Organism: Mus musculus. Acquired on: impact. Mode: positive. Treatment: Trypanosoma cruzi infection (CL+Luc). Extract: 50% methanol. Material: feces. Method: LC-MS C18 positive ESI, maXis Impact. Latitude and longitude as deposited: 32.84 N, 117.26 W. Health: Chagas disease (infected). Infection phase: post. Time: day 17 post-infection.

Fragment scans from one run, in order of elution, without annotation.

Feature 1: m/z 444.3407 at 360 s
444.3347/100.0
85.0329/50.4
151.0791/48.3
287.2250/33.0
191.1094/32.5
144.1063/17.3
325.2410/15.8
415.2035/15.8
123.1223/11.9
288.2294/11.1

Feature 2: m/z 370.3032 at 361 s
85.0333/100.0
268.2668/25.2
144.1062/15.6
355.2630/14.5
311.2252/13.7
121.1051/11.1
133.1061/10.8
145.1057/10.8
107.0904/10.0
119.0890/9.3

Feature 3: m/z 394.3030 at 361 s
85.0335/100.0
394.2980/55.6
333.2083/16.4
144.1064/14.6
392.2833/14.5
183.0691/13.6
119.0897/12.0
93.0742/11.4
107.0897/9.8
147.1226/9.3

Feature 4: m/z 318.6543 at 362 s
282.0312/100.0
264.0219/55.4
256.0517/34.1
238.0420/29.8
246.0114/26.2
220.0302/22.4
228.0583/21.7
210.0464/18.5
159.1207/15.6
192.0387/15.5

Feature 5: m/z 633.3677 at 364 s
633.3584/100.0
85.0331/12.9
130.0905/10.0
144.1055/9.4
411.2566/6.0
122.0313/5.6
563.3770/4.7
145.1083/4.6
119.0886/4.4
131.0907/4.3

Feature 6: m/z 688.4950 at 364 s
131.0742/100.0
103.0804/15.4
189.1155/11.7
117.0943/10.2
175.1375/7.6
132.0772/7.2
247.1569/6.6
621.4204/5.3
305.1979/4.6
688.4847/4.2

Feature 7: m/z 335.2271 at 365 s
151.0789/100.0
191.1091/18.8
335.2249/10.3
135.1235/8.0
123.0859/8.0
109.1045/5.1
152.0854/5.0
177.0950/5.0
192.1147/4.1
149.1363/3.8

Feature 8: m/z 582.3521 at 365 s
146.0638/100.0
174.0586/45.9
192.0682/42.4
162.0601/19.3
208.0634/9.9
147.0684/9.1
355.2628/8.7
190.0534/8.0
175.0613/6.0
357.2846/5.2

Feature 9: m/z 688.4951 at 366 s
131.0741/100.0
103.0797/13.1
189.1164/13.0
117.0946/10.1
175.1364/7.6
132.0774/7.3
621.4182/6.9
247.1556/5.8
305.1992/3.5

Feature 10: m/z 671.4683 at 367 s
131.0744/100.0
103.0797/24.7
117.0949/13.3
132.0776/10.7
360.2508/9.1
175.1355/8.2
189.1160/6.8
362.2695/4.6
357.2845/4.2
335.2236/3.1

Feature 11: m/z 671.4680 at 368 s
131.0739/100.0
103.0806/20.1
360.2531/14.6
357.2783/13.5
132.0752/13.4
277.2172/10.8
117.0958/10.5
175.1368/10.4
189.1156/8.0
358.2829/7.4

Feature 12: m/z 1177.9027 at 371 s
357.2816/100.0
358.2848/27.3
375.2921/20.0
785.5941/16.1
786.5975/8.8
339.2709/5.4
376.2953/5.3
359.2881/3.5
767.5836/3.1

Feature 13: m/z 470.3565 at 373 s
85.0342/100.0
277.2198/85.0
121.1052/29.8
135.1211/29.1
144.1063/24.5
379.2487/21.9
161.1330/21.5
278.2220/20.5
361.2385/16.2
147.1215/15.3

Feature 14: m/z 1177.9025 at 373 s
357.2813/100.0
358.2848/25.2
375.2919/18.2
785.5939/12.1
786.5970/6.7
339.2710/5.0
376.2951/4.9
359.2877/3.4

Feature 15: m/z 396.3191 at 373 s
357.2804/100.0
396.3137/98.2
85.0333/85.4
147.1212/28.3
135.1196/23.6
358.2873/19.0
133.1050/17.9
215.1824/17.4
161.1362/17.2
189.1675/17.2

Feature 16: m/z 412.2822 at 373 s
357.2807/100.0
161.1374/19.3
358.2824/18.6
149.1360/15.6
147.1206/15.0
163.1525/13.8
215.1860/13.4
95.0901/11.9
133.1050/11.9
247.1720/11.8

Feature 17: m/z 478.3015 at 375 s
306.2816/100.0
307.2847/26.5
149.1004/13.6
189.1304/8.9

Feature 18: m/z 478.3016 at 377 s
306.2822/100.0
149.0994/54.8
307.2851/29.6
189.1312/28.3
184.0767/9.8
175.1161/9.5
151.0790/6.3
339.2720/6.3
449.2557/5.2
150.1037/5.1

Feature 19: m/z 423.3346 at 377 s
149.0999/100.0
150.1026/15.4
189.1314/10.5
203.1468/7.4
201.1322/6.5
149.1376/5.5
121.1055/5.3
107.0902/4.9
123.0485/4.6
147.1204/4.1

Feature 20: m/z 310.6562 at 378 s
123.0481/100.0
266.0365/54.0
248.0262/32.8
238.0414/30.1
220.0323/13.8
293.2115/13.1
240.0592/12.7
230.0146/12.5
186.0248/12.0
124.0496/11.8

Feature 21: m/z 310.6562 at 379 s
266.0368/100.0
123.0479/83.6
248.0251/65.1
238.0417/43.2
220.0319/31.2
240.0555/23.3
202.0196/23.2
267.0391/16.3
204.0374/15.1
186.0276/15.0

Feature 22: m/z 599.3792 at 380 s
192.0690/100.0
355.2660/72.0
146.0639/59.3
174.0590/45.9
356.2678/18.8
214.0516/15.3
193.0708/12.8
462.2682/5.9
175.0611/5.9
147.0659/4.9

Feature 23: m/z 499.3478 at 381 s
499.3407/100.0
497.3188/45.9
461.2923/8.8
104.1126/6.7
497.8048/6.2
184.0764/5.5
333.2413/5.2
496.3143/5.0
195.0068/4.0
461.7950/4.0

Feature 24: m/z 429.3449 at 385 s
411.3280/100.0
161.1364/46.6
145.1055/35.2
253.1985/28.9
255.2123/28.5
147.1195/28.0
412.3294/25.3
159.1191/23.7
303.2355/19.8
241.1988/19.5

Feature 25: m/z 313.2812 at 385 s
95.0906/100.0
109.1055/64.2
81.0751/51.7
121.1060/47.9
133.1050/45.1
83.0909/43.2
97.1055/37.8
135.1207/37.6
93.0743/36.8
147.1205/35.6

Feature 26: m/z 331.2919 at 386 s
95.0901/100.0
109.1053/67.0
135.1208/52.0
121.1051/51.0
133.1054/48.2
149.1362/46.7
81.0748/46.5
263.2400/44.8
83.0903/39.9
97.1055/36.7

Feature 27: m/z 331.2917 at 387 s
95.0899/100.0
135.1211/73.8
109.1056/70.6
97.1055/57.3
107.0895/51.0
83.0909/48.6
133.1046/47.5
121.1057/45.3
147.1214/44.4
81.0746/43.7

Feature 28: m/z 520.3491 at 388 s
184.0770/100.0
104.1115/23.4
185.0802/6.4
125.0041/6.1
86.1015/4.3
502.3315/4.0

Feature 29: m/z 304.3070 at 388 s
91.0589/100.0
212.2411/87.8
304.3027/83.5
213.2450/9.8
92.0626/8.9
93.0748/3.7

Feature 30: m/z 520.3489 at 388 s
184.0771/100.0
104.1115/25.0
520.3422/18.2
125.0041/6.6
185.0799/6.5
86.1014/4.6
502.3310/3.8
337.2759/3.5

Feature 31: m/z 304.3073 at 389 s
91.0593/100.0
212.2408/89.7
304.3032/79.3
213.2412/9.2
92.0619/4.8
161.1324/3.3
105.0740/3.2
135.1208/3.2
119.0904/3.0
284.2986/3.0

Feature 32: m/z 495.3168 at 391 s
222.1311/100.0
495.3098/48.7
335.2147/48.1
188.1460/37.7
130.0690/22.6
223.1322/14.9
184.0781/10.9
189.1497/10.9
258.1178/8.4
120.0857/7.0

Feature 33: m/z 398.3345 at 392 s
398.3287/100.0
85.0326/80.7
144.1058/12.9
339.2555/11.2
329.1999/10.2
147.1200/9.2
161.1358/8.6
121.1041/8.5
379.3169/8.4
125.0993/7.3

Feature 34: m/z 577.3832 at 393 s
383.3330/100.0
141.0221/49.4
384.3356/29.8
401.3437/29.1
257.1929/26.9
109.0688/17.5
97.0696/17.0
271.2090/15.3
365.3217/12.7
159.0321/11.1

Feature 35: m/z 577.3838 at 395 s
383.3340/100.0
141.0225/57.9
384.3372/32.8
257.1940/32.5
401.3441/30.8
109.0696/19.7
271.2093/18.4
365.3224/17.6
97.0694/15.6
159.0329/11.4

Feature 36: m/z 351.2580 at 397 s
351.2538/100.0
349.2400/13.4

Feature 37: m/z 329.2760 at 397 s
95.0903/100.0
109.1061/77.4
121.1055/61.3
81.0749/59.6
279.2352/55.0
261.2239/46.6
135.1207/45.6
93.0744/40.5
107.0902/34.9
123.1210/32.5

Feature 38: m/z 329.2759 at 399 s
95.0899/100.0
109.1054/90.7
81.0752/68.8
107.0898/50.2
121.1049/47.5
93.0743/44.4
119.0891/44.0
135.1213/41.3
279.2354/40.5
261.2247/37.9

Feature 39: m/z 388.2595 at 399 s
126.0259/100.0
95.0903/22.2
263.2391/15.4
109.1057/12.8
133.1054/12.4
147.1208/9.1
81.0736/8.1
119.0891/6.8
123.1210/6.0
149.1367/5.8

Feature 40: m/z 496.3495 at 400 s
184.0769/100.0
104.1112/21.6
125.0039/6.8
185.0797/6.3
313.2757/5.7
86.1010/5.2
478.3322/4.6

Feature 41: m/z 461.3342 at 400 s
151.0794/100.0
191.1105/24.0
149.1002/23.6
189.1315/17.4
205.1257/12.5
152.0824/12.0
165.0933/8.8
161.1371/7.6
95.0910/7.0
121.1054/6.2

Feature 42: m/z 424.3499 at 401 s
424.3443/100.0
85.0334/64.0
144.1058/15.4
151.0797/9.0
95.0897/7.1
353.2012/5.0
81.0753/4.8
135.1216/4.6
109.1063/4.3
121.1055/3.9

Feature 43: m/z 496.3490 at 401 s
184.0766/100.0
104.1112/25.0
125.0035/7.1
86.1013/6.3
185.0795/5.9
313.2764/4.4
478.3300/3.5

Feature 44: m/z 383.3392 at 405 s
145.1053/100.0
159.1208/99.2
157.1052/87.7
133.1046/59.6
365.3214/58.1
147.1199/56.6
105.0740/43.4
81.0750/40.1
131.0886/39.8
161.1357/37.3

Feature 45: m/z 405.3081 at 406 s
309.2594/100.0
355.2644/62.0
145.1053/58.2
337.2548/35.3
215.1837/33.3
310.2633/28.5
199.1516/27.0
149.1363/26.4
159.1211/23.7
147.1210/23.4

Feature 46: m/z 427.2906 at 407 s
149.1001/100.0
189.1311/41.2
85.0330/17.1
424.3446/10.8
175.1146/9.5
203.1460/8.0
150.1030/7.9
109.1052/7.8
135.1230/7.5
425.3410/7.4

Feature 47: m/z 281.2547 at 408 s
95.0902/100.0
81.0752/77.9
109.1053/65.1
133.1050/52.7
93.0750/47.7
121.1045/46.4
147.1202/45.4
83.0909/43.7
105.0748/42.2
135.1207/41.3

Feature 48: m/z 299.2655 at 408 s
95.0898/100.0
109.1054/74.3
81.0745/58.7
133.1061/55.1
121.1051/53.2
107.0898/52.5
135.1207/51.2
147.1207/49.0
83.0907/43.8
161.1365/38.9

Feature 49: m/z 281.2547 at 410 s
95.0902/100.0
81.0749/79.9
109.1054/54.1
133.1050/50.9
93.0742/46.0
83.0905/45.7
147.1207/45.3
121.1051/44.2
135.1206/40.7
97.1064/39.3

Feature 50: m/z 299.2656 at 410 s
95.0902/100.0
81.0750/59.0
109.1058/58.4
121.1052/46.0
133.1055/41.0
107.0898/38.9
83.0901/36.0
135.1211/34.1
97.1064/33.4
119.0888/30.9

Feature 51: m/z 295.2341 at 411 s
151.1159/100.0
179.1472/95.5
93.0750/88.0
149.0275/52.3
95.0898/51.1
135.1206/41.4
91.0593/41.3
109.1052/41.2
81.0763/39.4
79.0598/39.2

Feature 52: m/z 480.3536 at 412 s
184.0770/100.0
104.1116/71.2
125.0043/47.2
240.1021/41.6
181.0304/29.5
86.1017/20.8
165.0949/9.9
166.0666/8.4
185.0801/7.3
105.1147/7.2

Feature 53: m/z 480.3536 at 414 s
184.0767/100.0
104.1110/58.0
165.0943/56.1
125.0043/46.4
181.0297/43.3
240.1020/32.9
86.1017/27.6
356.1525/24.2
149.1016/14.0
205.1243/12.4

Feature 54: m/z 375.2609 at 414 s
151.0788/100.0
191.1098/24.4
152.0849/12.0
189.0936/8.0
123.0477/7.5
205.1258/7.1
149.0667/6.4
123.0835/5.5
165.0957/5.3
177.0922/5.3

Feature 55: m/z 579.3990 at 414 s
367.3384/100.0
385.3479/54.5
141.0222/43.7
368.3415/31.4
241.1986/21.0
386.3518/18.1
259.2091/15.9
255.2147/15.5
187.1519/12.7
135.1204/12.0

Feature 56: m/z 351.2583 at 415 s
349.2362/100.0
335.1683/15.5
123.0457/12.9
121.0349/12.0
209.1163/11.9
107.0892/9.0
150.0576/9.0
81.0751/8.4
197.0447/8.1
349.1961/8.1

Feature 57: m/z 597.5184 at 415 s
263.2400/100.0
245.2295/59.6
281.2503/50.3
97.1056/25.4
111.1210/24.7
264.2433/22.4
179.1463/20.2
165.1312/17.7
83.0905/16.3
193.1619/16.1

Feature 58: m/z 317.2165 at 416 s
261.1044/100.0
95.0904/60.0
161.1358/51.6
83.0909/50.1
81.0756/44.5
119.0900/36.6
109.1064/35.1
231.0977/32.6
262.1068/30.9
147.1213/28.9

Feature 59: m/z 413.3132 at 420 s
137.0644/100.0
177.0945/55.2
191.1106/37.7
163.0785/29.3
135.1225/21.0
149.1378/12.5
147.1195/11.3
178.0976/10.6
121.1081/9.8
175.1520/9.1

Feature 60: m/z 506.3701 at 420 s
506.3633/100.0
184.0766/92.1
104.1112/65.3
125.0040/42.4
181.0300/30.2
240.1023/28.5
86.1013/18.0
166.0678/5.7
241.1058/4.3
185.0808/3.7

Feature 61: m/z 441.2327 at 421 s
441.2265/100.0
165.0952/28.7
149.1013/27.1
189.1316/15.3
337.2098/12.2
107.0898/10.8
109.1040/10.4
121.1066/9.5
159.1220/7.9
147.1213/7.5

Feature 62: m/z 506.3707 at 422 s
184.0768/100.0
506.3637/75.9
104.1108/52.1
125.0045/24.9
240.1043/20.8
181.0282/20.6
86.1014/16.4
131.0741/12.2
166.0683/5.8
185.0764/5.8

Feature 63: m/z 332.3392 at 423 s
240.2729/100.0
332.3348/77.1
91.0588/74.0
241.2773/9.4
92.0630/6.1
240.2338/4.7

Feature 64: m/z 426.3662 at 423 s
426.3603/100.0
85.0334/65.4
371.2998/29.9
144.1076/14.7
367.2816/14.7
121.1058/11.1
151.0805/9.5
337.2061/9.3
149.1363/9.3
109.1029/8.8

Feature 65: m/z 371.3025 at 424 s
147.1209/100.0
135.1210/97.6
161.1362/85.8
149.1376/78.4
107.0893/78.3
133.1058/74.6
121.1051/68.4
215.1822/65.0
109.1059/62.4
119.0896/57.5

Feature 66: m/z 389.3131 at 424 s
371.2967/100.0
149.1365/48.3
161.1360/46.6
147.1210/44.4
135.1209/42.1
215.1824/41.7
133.1055/31.9
175.1517/29.6
121.1052/29.1
107.0899/29.1

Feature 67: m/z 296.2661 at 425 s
278.2517/100.0
110.0633/15.3
250.2571/15.0
279.2520/14.8
95.0918/7.1
107.0910/5.9
109.1047/5.9
147.1227/5.8
81.0762/5.6
135.1230/5.1

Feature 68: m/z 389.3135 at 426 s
371.2954/100.0
135.1199/60.5
147.1200/57.5
161.1362/49.8
149.1367/45.8
133.1046/40.3
215.1835/38.3
121.1049/35.4
109.1044/34.2
107.0902/33.8

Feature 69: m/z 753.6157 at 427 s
359.2967/100.0
360.3003/25.8
341.2849/12.3
149.1347/11.4
323.2769/11.2
195.1411/10.4
263.2039/9.8
163.1523/9.0
209.1576/7.1
135.1212/6.8

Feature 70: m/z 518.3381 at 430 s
515.3419/100.0
516.3729/98.6
184.0773/95.9
515.3768/93.8
117.0977/89.1
108.0947/71.3

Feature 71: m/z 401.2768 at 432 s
151.0792/100.0
191.1108/32.2
205.1255/14.4
177.0940/12.4
152.0830/11.4
147.1214/6.1
192.1156/5.8
189.0952/4.8
135.1218/4.6
123.0857/3.7

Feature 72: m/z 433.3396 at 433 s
255.2150/100.0
273.2248/99.4
274.2281/28.5
256.2166/25.0
161.1365/23.9
147.1214/21.8
415.3232/16.9
149.1363/16.8
413.3435/16.6
433.3344/16.0

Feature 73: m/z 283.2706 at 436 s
135.1207/100.0
121.1056/74.7
107.0901/68.9
95.0905/66.2
149.1366/63.0
83.0904/58.6
93.0749/57.0
97.1063/56.2
81.0744/39.6
139.1157/35.1

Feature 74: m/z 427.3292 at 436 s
151.0794/100.0
191.1105/19.7
205.1265/11.4
152.0820/10.4
339.2230/6.9
135.1210/6.3
357.2332/5.8
177.0935/4.7

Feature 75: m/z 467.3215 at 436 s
317.2469/100.0
318.2515/14.6
194.1305/7.6
465.2996/3.0

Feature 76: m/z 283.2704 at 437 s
135.1209/100.0
121.1053/87.2
107.0899/84.1
83.0908/77.9
93.0747/76.0
95.0900/75.6
149.1366/70.0
97.1057/64.8
97.0692/53.3
81.0750/49.8

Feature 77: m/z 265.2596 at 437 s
95.0902/100.0
135.1206/76.3
93.0750/74.5
121.1051/68.4
81.0749/61.6
149.1364/56.7
107.0903/56.2
109.1052/39.0
79.0601/36.1
83.0901/35.8

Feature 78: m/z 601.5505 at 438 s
283.2662/100.0
265.2556/74.4
247.2451/43.6
284.2696/20.6
266.2590/15.7
153.1312/13.3
149.1366/12.3
139.1158/12.0
167.1470/11.5
163.1522/10.9

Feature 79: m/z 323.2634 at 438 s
95.0901/100.0
306.2818/85.8
81.0751/73.7
109.1059/59.2
93.0742/30.2
135.1213/26.9
307.2753/26.3
133.1054/25.4
121.1061/25.2
107.0902/24.4

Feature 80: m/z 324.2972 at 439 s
95.0903/100.0
306.2823/79.6
81.0750/73.2
109.1056/52.6
93.0747/31.2
307.2692/28.6
67.0602/25.2
133.1054/24.7
107.0902/21.9
121.1054/20.4

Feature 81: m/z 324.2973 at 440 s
95.0902/100.0
81.0750/81.7
306.2822/74.7
109.1058/53.5
93.0747/32.2
67.0599/29.8
307.2687/26.7
133.1052/26.5
107.0901/23.0
79.0596/20.4

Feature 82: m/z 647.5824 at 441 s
346.2741/100.0
324.2932/43.6
347.2766/16.7
325.2955/10.5
345.2405/4.5
306.2818/3.6
321.2457/3.3
263.2403/3.3
245.2305/3.0

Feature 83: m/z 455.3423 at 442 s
455.3361/100.0
115.0416/16.8
119.0888/3.6
357.2365/3.3
147.1231/3.3
173.1371/2.6
135.1181/2.5
453.2621/2.5
151.0843/2.3
363.2876/2.3

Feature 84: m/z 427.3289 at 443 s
151.0798/100.0
191.1106/34.5
357.2341/27.5
149.1013/26.5
339.2245/25.5
135.1220/21.4
152.0834/20.0
165.0943/15.6
161.1361/14.2
321.2132/13.8

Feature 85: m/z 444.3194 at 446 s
136.0803/100.0
165.0589/50.1
182.0846/49.5
151.0806/47.3
165.0934/40.7
123.0475/23.5
149.0993/22.2
135.1202/14.6
189.1282/14.5
137.1001/12.1

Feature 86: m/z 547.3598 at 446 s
184.0785/100.0
545.3547/51.7
104.1106/33.3
545.3121/31.3
487.2790/30.3
87.0477/26.3

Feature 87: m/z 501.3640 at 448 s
499.3748/100.0
498.3599/18.3
175.1336/11.3

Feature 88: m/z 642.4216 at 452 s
117.0974/100.0
175.1358/98.4
103.0455/68.9
108.0902/48.4
606.3959/47.0
613.4152/39.8
233.1780/36.8
469.3654/36.1
131.0768/34.8
157.1268/29.5

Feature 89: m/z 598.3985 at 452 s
117.0954/100.0
562.3765/68.5
462.2663/61.2
87.0502/47.5
175.1351/46.7
463.2781/43.0
337.2542/29.5
457.3240/29.0
569.3845/28.5
126.0263/26.7

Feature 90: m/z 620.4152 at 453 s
540.0051/100.0
477.9876/68.0
175.1365/52.7
558.0136/48.5
117.0952/40.4
321.2438/36.8
475.9930/33.9
584.3826/28.3
157.1251/22.8
347.1676/16.5

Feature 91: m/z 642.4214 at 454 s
117.0940/100.0
175.1359/54.2
623.3639/42.4
99.0860/38.8
613.4170/34.9
333.1510/30.5
391.1964/29.9
233.1757/27.4
186.1279/27.1
507.2784/24.5

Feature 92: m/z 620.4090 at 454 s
540.0079/100.0
117.0945/63.0
175.1416/50.3
558.0194/49.7
477.9886/44.7
415.9721/37.0
115.0806/35.0
591.3961/31.0
475.9931/30.5
521.2965/29.7

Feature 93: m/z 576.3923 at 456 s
117.0958/100.0
175.1371/69.1
87.0505/58.8
108.0898/47.1
99.0861/45.9
157.1273/44.0
547.3641/38.8
115.0786/38.3
103.0450/36.3
547.8672/36.0

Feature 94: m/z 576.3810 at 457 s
175.1370/100.0
117.0956/65.0
103.0423/54.4
375.2060/47.9
547.8601/44.7
547.3761/41.5
253.2181/39.4
573.3650/33.8
115.0791/31.8
99.0857/30.6

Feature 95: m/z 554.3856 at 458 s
87.0479/100.0
117.0958/91.8
115.0741/51.2
313.2798/51.2
99.0859/49.4
525.3499/44.8

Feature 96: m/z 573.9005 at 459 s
103.0460/100.0
547.3698/65.4
491.2837/61.6
117.0964/49.7
133.0891/49.0
549.3340/49.0

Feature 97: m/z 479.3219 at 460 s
479.3151/100.0
395.2587/20.8
327.1977/5.9
165.0946/4.7
149.1090/2.0
170.1103/1.8

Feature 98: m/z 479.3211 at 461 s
479.3151/100.0
327.1960/10.7
395.2590/3.6
328.2009/2.5
175.1136/1.9

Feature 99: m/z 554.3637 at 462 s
554.3559/100.0
117.0936/3.6
133.0908/2.8
389.2163/2.8
517.3090/2.7
525.3516/2.7
525.8511/2.4

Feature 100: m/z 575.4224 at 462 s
575.4146/100.0
131.0733/5.9
573.3881/3.3

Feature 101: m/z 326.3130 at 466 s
308.2963/100.0
309.2818/66.2
95.0901/40.1
121.1052/37.1
135.1210/33.8
83.0905/32.9
93.0745/23.8
97.1057/23.8
81.0750/22.7
109.1056/22.1

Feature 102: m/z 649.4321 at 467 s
117.0951/100.0
326.3072/67.9
647.3403/62.1
620.4083/50.3
175.1367/50.1
157.1269/41.2
620.9091/30.8
637.3774/27.8
87.0474/27.0
347.1745/25.8

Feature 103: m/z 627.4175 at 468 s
117.0949/100.0
175.1364/78.6
598.4021/61.7
233.1785/55.6
624.0287/55.6
593.3455/55.3
108.0904/48.0
99.0849/46.5
103.0451/44.7
157.1223/43.0

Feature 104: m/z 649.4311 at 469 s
117.0952/100.0
175.1327/72.9
647.4499/53.4
87.0501/43.1
157.1088/43.1
647.3356/42.4
620.4145/35.9
647.3903/35.6
165.0943/34.9
313.2066/29.5

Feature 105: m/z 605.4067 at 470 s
117.0949/100.0
175.1358/65.8
165.0926/63.9
87.0489/48.3
103.0428/45.4
375.2025/33.4
115.0800/32.6
108.0901/31.0
491.2842/31.0
99.0846/30.7

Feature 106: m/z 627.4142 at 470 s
117.0965/100.0
175.1358/64.8
131.0762/49.4
598.4006/43.9
99.0854/41.5
263.2299/34.0
419.2164/32.0
115.0803/31.6
593.3628/31.2
79.0732/30.8

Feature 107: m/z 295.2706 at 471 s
95.0900/100.0
109.1053/78.6
81.0749/70.8
133.1056/54.3
107.0900/49.4
147.1208/43.3
245.2321/43.1
121.1055/43.0
119.0899/42.8
97.1060/42.1

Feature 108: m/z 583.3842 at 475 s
583.3774/100.0
554.3742/7.1
447.2596/2.4
554.8755/2.3
555.3770/2.2
505.3020/1.5
563.3461/1.4

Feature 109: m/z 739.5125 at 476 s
737.4893/100.0
737.9921/66.3
263.1418/60.8
459.3588/57.2
86.1011/42.2
120.0845/41.7
116.0753/28.5
460.3645/21.1
175.1369/16.6
346.2788/14.7

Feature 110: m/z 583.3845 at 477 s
583.3792/100.0
117.0960/3.9
505.3059/3.2
301.1593/2.9
554.8754/2.3
131.0734/2.3

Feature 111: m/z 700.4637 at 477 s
117.0955/100.0
175.1373/86.4
108.0912/46.2
233.1792/39.9
157.1268/33.2
115.0793/29.8
87.0501/26.1
133.0905/25.1
671.9514/24.6
99.0838/23.6

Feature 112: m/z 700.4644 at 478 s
117.0956/100.0
184.0750/62.3
175.1375/60.4
108.0910/51.3
99.0853/46.9
157.1271/46.2
103.0448/41.4
87.0499/37.5
671.9478/28.2
449.2387/27.2

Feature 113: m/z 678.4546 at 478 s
117.0951/100.0
175.1365/91.0
103.0434/62.0
157.1265/60.4
99.0860/49.9
675.4333/47.6
87.0487/46.4
108.0873/41.6
649.4332/33.5
115.0790/33.0

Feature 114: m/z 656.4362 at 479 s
108.0904/100.0
117.0945/95.6
233.1815/71.1
175.1382/64.6
87.0498/50.8
157.1259/41.4
628.4243/37.8
103.0445/35.9
535.3118/26.7
99.0837/25.9

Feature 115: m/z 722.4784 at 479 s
117.0955/100.0
131.0750/89.5
175.1366/71.6
186.1257/68.7
157.1268/64.9
87.0485/57.4
233.1803/47.9
389.2449/47.9
99.0839/46.9
108.0901/44.1

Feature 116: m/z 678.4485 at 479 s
117.0941/100.0
175.1359/73.7
108.0904/61.7
87.0501/53.1
186.1291/41.8
463.2546/41.5
157.1066/38.5
103.0429/37.8
389.2549/35.7
99.0842/33.8

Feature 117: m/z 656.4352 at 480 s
117.0942/100.0
175.1360/88.8
108.0898/48.1
361.1861/40.1
627.4250/31.1
233.1793/29.7
115.0807/29.5
87.0498/28.4
651.3945/27.4
137.1098/26.7

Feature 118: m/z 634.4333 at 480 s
175.1360/100.0
117.0946/98.1
108.0901/75.0
157.1256/69.5
137.1127/49.1
87.0503/40.5
99.0850/36.3
389.2545/36.3
103.0454/33.8
491.2811/32.3
